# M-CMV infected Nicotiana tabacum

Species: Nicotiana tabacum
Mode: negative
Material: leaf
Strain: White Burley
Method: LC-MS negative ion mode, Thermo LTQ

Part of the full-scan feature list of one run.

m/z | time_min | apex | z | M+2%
192.9 | 1.75 | 4.8e3 | - | -
232.0 | 1.75 | 3.1e3 | - | -
438.7 | 1.75 | 8.0e2 | - | -
374.2 | 1.75 | 6.9e2 | - | -
372.1 | 1.76 | 4.2e3 | - | -
403.2 | 1.76 | 8.5e2 | - | -
435.3 | 1.76 | 8.0e2 | - | -
385.1 | 1.77 | 3.4e3 | 1 | -
447.3 | 1.77 | 1.7e3 | 1 | -
337.3 | 1.77 | 9.6e2 | - | -
379.2 | 1.77 | 9.5e2 | - | -
132.2 | 1.79 | 3.9e3 | - | -
759.5 | 1.79 | 3.3e3 | - | -
233.1 | 1.79 | 2.5e3 | - | -
425.3 | 1.79 | 8.0e2 | - | -
262.3 | 1.80 | 1.8e3 | - | -
335.1 | 1.80 | 1.5e3 | - | -
399.2 | 1.80 | 8.8e2 | - | -
292.5 | 1.80 | 8.5e2 | - | -
344.1 | 1.80 | 1.7e3 | - | -
318.5 | 1.80 | 1.7e3 | - | -
264.1 | 1.80 | 1.4e3 | - | -
314.1 | 1.80 | 1.4e3 | - | -
206.4 | 1.80 | 1.2e3 | - | -
350.9 | 1.80 | 9.8e2 | - | -
370.2 | 1.80 | 9.8e2 | - | -
326.0 | 1.80 | 7.1e2 | - | -
406.5 | 1.80 | 6.9e2 | - | -
317.1 | 1.81 | 3.6e3 | - | -
361.2 | 1.81 | 1.6e3 | 1 | -
291.2 | 1.81 | 7.2e2 | - | -
504.2 | 1.82 | 4.4e3 | 1 | -
219.1 | 1.83 | 2.1e3 | - | -
402.4 | 1.83 | 7.6e2 | - | -
286.4 | 1.83 | 6.8e2 | - | -
287.2 | 1.84 | 1.5e3 | - | -
236.1 | 1.84 | 1.4e3 | - | -
429.3 | 1.84 | 9.1e2 | - | -
282.5 | 1.84 | 7.9e2 | - | -
428.9 | 1.84 | 1.1e3 | - | -
342.2 | 1.85 | 1.0e3 | - | -
381.2 | 1.86 | 1.4e3 | - | -
196.0 | 1.86 | 1.3e3 | - | -
421.0 | 1.86 | 1.0e3 | - | -
401.2 | 1.86 | 7.1e2 | - | -
377.2 | 1.87 | 9.3e2 | - | -
295.2 | 1.87 | 8.6e2 | - | -
387.3 | 1.87 | 7.2e2 | - | -
155.0 | 1.88 | 3.8e3 | - | -
504.3 | 1.88 | 2.9e3 | 1 | -
284.9 | 1.88 | 2.7e3 | - | -
311.1 | 1.88 | 2.6e3 | 1 | -
329.1 | 1.88 | 1.8e3 | - | -
302.4 | 1.88 | 8.3e2 | - | -
361.1 | 1.88 | 8.2e2 | - | -
323.1 | 1.88 | 7.4e2 | - | -
345.1 | 1.89 | 5.1e3 | 1 | -
405.2 | 1.89 | 1.2e3 | 1 | -
433.2 | 1.90 | 2.5e3 | 1 | -
254.4 | 1.91 | 3.4e3 | - | -
230.0 | 1.91 | 3.0e3 | - | -
342.1 | 1.91 | 3.0e3 | - | -
315.2 | 1.91 | 2.7e3 | 1 | -
279.0 | 1.91 | 2.7e3 | 1 | -
403.2 | 1.91 | 1.9e3 | 1 | -
509.2 | 1.91 | 1.9e3 | - | -
86.3 | 1.91 | 1.5e3 | - | -
142.1 | 1.91 | 1.4e3 | - | -
385.2 | 1.91 | 1.4e3 | - | -
304.0 | 1.91 | 1.0e3 | - | -
365.2 | 1.91 | 8.7e2 | - | -
317.2 | 1.91 | 8.6e2 | - | -
272.1 | 1.91 | 7.4e2 | - | -
400.4 | 1.91 | 6.9e2 | - | -
386.3 | 1.91 | 6.8e2 | - | -
256.2 | 1.92 | 3.2e3 | - | -
244.1 | 1.92 | 2.4e3 | - | -
358.2 | 1.92 | 2.2e3 | - | -
231.0 | 1.92 | 1.9e3 | - | -
343.1 | 1.92 | 1.9e3 | - | -
384.3 | 1.92 | 1.8e3 | - | -
240.2 | 1.92 | 1.7e3 | - | -
218.0 | 1.92 | 1.5e3 | - | -
359.2 | 1.92 | 1.4e3 | - | -
233.9 | 1.92 | 1.4e3 | - | -
383.2 | 1.92 | 1.2e3 | - | -
215.1 | 1.92 | 1.1e3 | - | -
554.5 | 1.92 | 1.1e3 | - | -
289.0 | 1.92 | 1.1e3 | - | -
341.4 | 1.92 | 1.1e3 | - | -
443.4 | 1.92 | 9.0e2 | - | -
352.1 | 1.92 | 7.4e2 | - | -
307.2 | 1.92 | 3.6e3 | 1 | -
333.3 | 1.92 | 1.0e3 | - | -
332.3 | 1.92 | 7.9e2 | - | -
380.2 | 1.92 | 6.7e2 | - | -
307.3 | 1.93 | 3.0e3 | 1 | -
373.2 | 1.93 | 1.6e3 | 1 | -
235.0 | 1.93 | 1.1e3 | - | -
270.1 | 1.94 | 4.5e3 | 1 | -
247.1 | 1.94 | 3.3e3 | - | -
275.1 | 1.94 | 9.7e2 | - | -
246.3 | 1.94 | 9.0e2 | - | -
237.9 | 1.94 | 7.0e2 | - | -
222.1 | 1.95 | 2.8e3 | - | -
245.1 | 1.95 | 2.1e3 | - | -
258.2 | 1.95 | 2.0e3 | - | -
250.3 | 1.95 | 1.9e3 | - | -
248.1 | 1.95 | 1.2e3 | - | -
228.2 | 1.95 | 1.1e3 | - | -
387.4 | 1.95 | 9.4e2 | - | -
369.2 | 1.95 | 8.9e2 | - | -
226.1 | 1.95 | 8.7e2 | - | -
260.1 | 1.95 | 8.5e2 | - | -
295.3 | 1.95 | 8.0e2 | - | -
306.2 | 1.95 | 6.9e2 | - | -
403.2 | 1.96 | 2.4e3 | - | -
208.1 | 1.96 | 1.5e3 | - | -
181.0 | 1.96 | 2.8e3 | - | -
192.2 | 1.96 | 2.1e3 | - | -
243.1 | 1.96 | 1.9e3 | - | -
261.0 | 1.97 | 7.3e2 | - | -
265.2 | 1.98 | 3.0e3 | - | -
515.2 | 1.98 | 2.7e3 | 1 | -
419.3 | 1.98 | 1.1e3 | - | -
335.1 | 1.98 | 8.6e2 | - | -
327.2 | 1.99 | 4.5e3 | 1 | 28
266.2 | 1.99 | 3.7e3 | - | -
331.2 | 1.99 | 2.2e3 | - | -
257.2 | 1.99 | 1.0e3 | - | -
364.8 | 1.99 | 8.3e2 | - | -
212.0 | 2.00 | 1.5e3 | - | -
210.0 | 2.00 | 1.4e3 | - | -
317.5 | 2.00 | 7.6e2 | - | -
504.2 | 2.00 | 2.0e3 | - | -
264.5 | 2.00 | 9.8e2 | - | -
398.2 | 2.01 | 3.3e3 | - | -
278.2 | 2.01 | 2.7e3 | - | -
377.2 | 2.01 | 9.7e2 | - | -
400.3 | 2.01 | 7.5e2 | - | -
401.1 | 2.02 | 2.5e3 | 1 | -
481.2 | 2.02 | 1.9e3 | 1 | -
160.2 | 2.03 | 2.2e3 | - | -
353.0 | 2.03 | 1.8e3 | 1 | -
309.2 | 2.03 | 1.1e3 | - | -
295.0 | 2.03 | 9.7e2 | - | -
415.0 | 2.03 | 7.7e2 | - | -
325.0 | 2.03 | 7.6e2 | - | -
538.0 | 2.03 | 7.0e2 | - | -
416.3 | 2.03 | 6.9e2 | - | -
387.2 | 2.04 | 2.4e3 | 1 | -
436.3 | 2.04 | 2.3e3 | 1 | -
345.1 | 2.04 | 1.6e3 | - | -
275.0 | 2.04 | 1.1e3 | - | -
415.4 | 2.04 | 7.6e2 | - | -
251.1 | 2.05 | 2.3e3 | - | -
287.2 | 2.05 | 1.2e3 | - | -
372.2 | 2.05 | 8.4e2 | - | -
488.9 | 2.06 | 1.4e3 | - | -
286.1 | 2.06 | 8.6e2 | - | -
382.2 | 2.07 | 2.4e3 | 1 | -
504.2 | 2.07 | 2.4e3 | 1 | -
247.1 | 2.07 | 1.6e3 | - | -
407.3 | 2.07 | 1.4e3 | 1 | -
292.3 | 2.07 | 1.2e3 | - | -
319.3 | 2.07 | 1.1e3 | - | -
288.2 | 2.07 | 9.8e2 | - | -
315.4 | 2.07 | 8.8e2 | - | -
445.5 | 2.07 | 7.6e2 | - | -
388.9 | 2.07 | 7.5e2 | - | -
403.2 | 2.08 | 1.5e3 | - | -
499.5 | 2.08 | 1.1e3 | - | -
404.3 | 2.08 | 8.3e2 | - | -
449.3 | 2.09 | 1.9e3 | 1 | -
314.6 | 2.09 | 7.8e2 | - | -
300.3 | 2.09 | 7.2e2 | - | -
411.3 | 2.09 | 1.8e3 | - | -
282.6 | 2.09 | 1.0e3 | - | -
347.1 | 2.09 | 9.6e2 | - | -
240.5 | 2.09 | 7.5e2 | - | -
317.3 | 2.09 | 7.4e2 | - | -
132.2 | 2.10 | 5.5e3 | - | -
111.1 | 2.10 | 2.3e3 | - | -
252.5 | 2.10 | 7.2e2 | - | -
366.5 | 2.10 | 7.0e2 | - | -
316.2 | 2.10 | 7.0e2 | - | -
387.2 | 2.11 | 3.5e3 | - | -
544.0 | 2.11 | 1.6e3 | 1 | -
474.0 | 2.11 | 6.9e2 | - | -
289.1 | 2.12 | 3.2e3 | - | -
182.0 | 2.12 | 2.8e3 | - | -
389.3 | 2.12 | 6.9e2 | - | -
592.3 | 2.13 | 1.2e3 | 1 | -
337.2 | 2.13 | 1.1e3 | - | -
258.4 | 2.13 | 7.3e2 | - | -
471.1 | 2.14 | 9.6e2 | - | -
231.0 | 2.15 | 2.3e3 | - | -
259.1 | 2.15 | 1.3e3 | - | -
272.2 | 2.15 | 1.1e3 | - | -
322.1 | 2.15 | 7.6e2 | - | -
201.2 | 2.16 | 5.6e3 | 1 | -
188.1 | 2.16 | 4.9e3 | - | -
529.4 | 2.16 | 2.4e3 | - | -
530.3 | 2.16 | 1.5e3 | 1 | -
246.1 | 2.16 | 1.4e3 | - | -
859.4 | 2.16 | 1.3e3 | - | -
395.3 | 2.16 | 1.0e3 | - | -
349.3 | 2.16 | 9.8e2 | 1 | -
307.3 | 2.16 | 9.1e2 | - | -
516.5 | 2.16 | 6.7e2 | - | -
455.2 | 2.16 | 5.4e3 | 1 | -
623.4 | 2.16 | 4.0e3 | - | -
244.1 | 2.16 | 2.3e3 | - | -
940.1 | 2.16 | 2.3e3 | - | -
331.2 | 2.16 | 1.2e3 | - | -
271.1 | 2.16 | 1.2e3 | - | -
651.7 | 2.16 | 1.2e3 | 1 | -
958.0 | 2.16 | 1.1e3 | - | -
279.1 | 2.16 | 1.0e3 | - | -
311.1 | 2.16 | 9.1e2 | - | -
446.4 | 2.16 | 8.8e2 | - | -
499.3 | 2.16 | 8.8e2 | - | -
291.2 | 2.16 | 8.1e2 | - | -
262.2 | 2.16 | 7.3e2 | - | -
647.4 | 2.17 | 3.9e3 | - | -
414.3 | 2.17 | 3.7e3 | - | -
663.4 | 2.17 | 3.0e3 | - | -
307.9 | 2.17 | 2.7e3 | - | -
292.1 | 2.17 | 2.6e3 | - | -
253.1 | 2.17 | 2.0e3 | - | -
858.3 | 2.17 | 1.1e3 | - | -
263.2 | 2.17 | 1.1e3 | - | -
857.5 | 2.17 | 8.3e2 | - | -
670.3 | 2.17 | 8.2e2 | 1 | -
447.4 | 2.17 | 7.7e2 | - | -
871.9 | 2.17 | 7.7e2 | - | -
438.3 | 2.18 | 3.1e3 | - | -
454.4 | 2.18 | 1.7e3 | - | -
307.1 | 2.18 | 1.5e3 | - | -
321.2 | 2.18 | 1.4e3 | - | -
301.9 | 2.18 | 1.1e3 | - | -
453.5 | 2.18 | 1.1e3 | - | -
646.4 | 2.18 | 1.0e3 | - | -
220.2 | 2.18 | 9.5e2 | - | -
383.6 | 2.18 | 7.0e2 | - | -
412.2 | 2.19 | 8.1e2 | - | -
295.3 | 2.20 | 1.4e3 | - | -
386.3 | 2.21 | 1.7e3 | - | -
451.3 | 2.21 | 9.8e2 | - | -
335.2 | 2.21 | 7.0e2 | - | -
245.0 | 2.21 | 3.3e3 | - | -
178.3 | 2.21 | 1.7e3 | - | -
329.1 | 2.21 | 7.9e2 | - | -
344.2 | 2.21 | 7.8e2 | - | -
423.1 | 2.22 | 2.6e3 | - | -
236.2 | 2.22 | 1.9e3 | - | -
411.6 | 2.23 | 8.1e2 | - | -
403.2 | 2.23 | 6.8e2 | - | -
377.2 | 2.23 | 6.7e2 | - | -
411.2 | 2.24 | 1.2e3 | - | -
159.0 | 2.25 | 6.2e3 | - | -
250.3 | 2.25 | 1.9e3 | - | -
357.2 | 2.25 | 1.3e3 | - | -
286.3 | 2.25 | 8.9e2 | - | -
365.2 | 2.25 | 7.5e2 | - | -
289.0 | 2.25 | 4.1e3 | - | -
282.7 | 2.25 | 1.5e3 | - | -
405.2 | 2.25 | 8.7e2 | - | -
266.9 | 2.25 | 8.4e2 | - | -
263.0 | 2.26 | 2.4e3 | - | -
389.4 | 2.26 | 9.4e2 | - | -
250.9 | 2.27 | 2.4e3 | - | -
192.2 | 2.27 | 2.0e3 | - | -
417.3 | 2.27 | 1.9e3 | - | -
361.2 | 2.27 | 1.0e3 | - | -
251.2 | 2.28 | 1.1e3 | - | -
461.3 | 2.28 | 9.7e2 | - | -
278.4 | 2.28 | 9.1e2 | - | -
513.2 | 2.28 | 7.0e2 | - | -
367.3 | 2.29 | 4.2e3 | - | -
390.1 | 2.29 | 3.4e3 | - | -
407.2 | 2.29 | 2.1e3 | 1 | -
431.2 | 2.29 | 1.5e3 | 1 | -
350.2 | 2.29 | 1.4e3 | - | -
270.0 | 2.29 | 1.4e3 | - | -
625.6 | 2.29 | 1.2e3 | 1 | -
277.2 | 2.29 | 1.2e3 | - | -
409.2 | 2.29 | 6.7e2 | - | -
429.2 | 2.29 | 1.8e3 | 1 | -
218.1 | 2.29 | 1.1e3 | - | -
467.6 | 2.29 | 8.6e2 | - | -
415.2 | 2.29 | 8.5e2 | - | -
317.1 | 2.29 | 8.0e2 | - | -
337.2 | 2.30 | 4.9e3 | 1 | -
336.2 | 2.30 | 2.5e3 | - | -
385.2 | 2.30 | 1.8e3 | - | -
268.0 | 2.30 | 1.6e3 | - | -
388.5 | 2.30 | 1.3e3 | - | -
347.2 | 2.30 | 7.0e2 | - | -
319.9 | 2.30 | 7.0e2 | - | -
330.2 | 2.30 | 6.8e2 | - | -
321.4 | 2.31 | 1.4e3 | - | -
174.1 | 2.31 | 7.7e2 | - | -
402.8 | 2.31 | 7.7e2 | - | -
400.2 | 2.31 | 7.6e2 | - | -
258.2 | 2.31 | 7.2e2 | - | -
287.2 | 2.31 | 6.6e2 | - | -
343.1 | 2.32 | 6.9e2 | - | -
144.1 | 2.33 | 3.1e3 | - | -
393.1 | 2.33 | 2.2e3 | - | -
455.2 | 2.33 | 9.0e2 | - | -
436.9 | 2.33 | 6.7e2 | - | -
106.3 | 2.34 | 2.6e3 | - | -
524.3 | 2.34 | 8.0e2 | - | -
629.1 | 2.34 | 7.1e2 | - | -
539.3 | 2.34 | 7.0e2 | - | -
279.1 | 2.34 | 4.5e3 | 1 | -
265.2 | 2.34 | 3.1e3 | 1 | -
784.2 | 2.34 | 2.3e3 | 1 | -
222.2 | 2.34 | 2.3e3 | - | -
359.2 | 2.34 | 1.6e3 | - | -
629.6 | 2.34 | 1.0e3 | - | -
344.8 | 2.34 | 7.8e2 | - | -
491.2 | 2.34 | 6.7e2 | - | -
417.4 | 2.35 | 2.2e3 | - | -
462.3 | 2.35 | 1.6e3 | 1 | -
264.3 | 2.35 | 1.1e3 | - | -
418.3 | 2.35 | 1.1e3 | - | -
314.4 | 2.35 | 8.5e2 | - | -
684.2 | 2.35 | 8.2e2 | 1 | -
416.3 | 2.35 | 8.2e2 | - | -
322.7 | 2.35 | 7.7e2 | - | -
479.3 | 2.35 | 7.0e2 | - | -
349.1 | 2.36 | 2.0e3 | - | -
485.3 | 2.36 | 7.1e2 | - | -
551.4 | 2.37 | 7.1e2 | - | -
525.5 | 2.38 | 1.6e3 | - | -
567.2 | 2.38 | 1.1e3 | - | -
548.2 | 2.38 | 9.4e2 | - | -
289.2 | 2.38 | 1.3e3 | - | -
377.1 | 2.38 | 1.2e3 | - | -
428.6 | 2.38 | 7.8e2 | - | -
689.5 | 2.38 | 6.8e2 | - | -
467.6 | 2.39 | 2.2e3 | - | -
429.6 | 2.39 | 2.1e3 | - | -
431.1 | 2.39 | 1.9e3 | - | -
356.1 | 2.39 | 1.9e3 | - | -
419.2 | 2.39 | 1.5e3 | - | -
404.1 | 2.39 | 1.1e3 | - | -
471.2 | 2.39 | 1.1e3 | 1 | -
406.1 | 2.39 | 9.4e2 | - | -
523.5 | 2.39 | 7.8e2 | - | -
390.1 | 2.40 | 3.1e3 | 1 | 20
323.1 | 2.40 | 2.1e3 | 1 | -
414.1 | 2.40 | 1.1e3 | - | -
371.2 | 2.40 | 8.8e2 | - | -
405.1 | 2.40 | 7.9e2 | - | -
446.1 | 2.40 | 6.8e2 | - | -
232.1 | 2.41 | 1.9e3 | - | -
224.0 | 2.41 | 9.7e2 | - | -
713.1 | 2.41 | 6.9e2 | - | -
345.2 | 2.41 | 6.8e2 | - | -
333.1 | 2.42 | 9.5e2 | - | -
621.9 | 2.42 | 7.7e2 | - | -
667.4 | 2.42 | 7.7e2 | - | -
386.3 | 2.44 | 7.2e2 | - | -
433.2 | 2.45 | 1.3e3 | - | -
307.2 | 2.45 | 1.1e3 | 1 | -
399.1 | 2.45 | 1.0e3 | - | -
487.4 | 2.45 | 8.6e2 | - | -
458.5 | 2.45 | 7.3e2 | - | -
488.6 | 2.45 | 7.2e2 | - | -
819.1 | 2.46 | 3.7e3 | - | -
363.2 | 2.46 | 1.1e3 | - | -
335.1 | 2.46 | 7.6e2 | - | -
344.3 | 2.47 | 1.6e3 | - | -
486.1 | 2.47 | 1.3e3 | - | -
298.1 | 2.47 | 1.2e3 | - | -
409.0 | 2.47 | 1.2e3 | - | -
306.1 | 2.47 | 8.4e2 | - | -
393.2 | 2.47 | 6.7e2 | - | -
397.2 | 2.48 | 1.3e3 | - | -
533.1 | 2.48 | 9.3e2 | - | -
515.1 | 2.49 | 3.0e3 | 1 | -
361.2 | 2.49 | 1.2e3 | - | -
236.1 | 2.49 | 1.2e3 | - | -
432.4 | 2.49 | 6.9e2 | - | -
349.1 | 2.50 | 3.6e3 | - | -
375.1 | 2.50 | 9.9e2 | - | -
373.1 | 2.50 | 9.8e2 | - | -
342.4 | 2.50 | 6.7e2 | - | -
417.3 | 2.51 | 2.8e3 | 1 | -
350.4 | 2.51 | 2.3e3 | - | -
390.9 | 2.51 | 1.3e3 | 1 | -
259.0 | 2.51 | 1.3e3 | - | -
450.5 | 2.51 | 7.8e2 | - | -
275.1 | 2.51 | 7.8e2 | - | -
416.2 | 2.51 | 1.4e3 | - | -
579.8 | 2.51 | 7.2e2 | - | -
521.1 | 2.52 | 5.0e3 | 1 | -
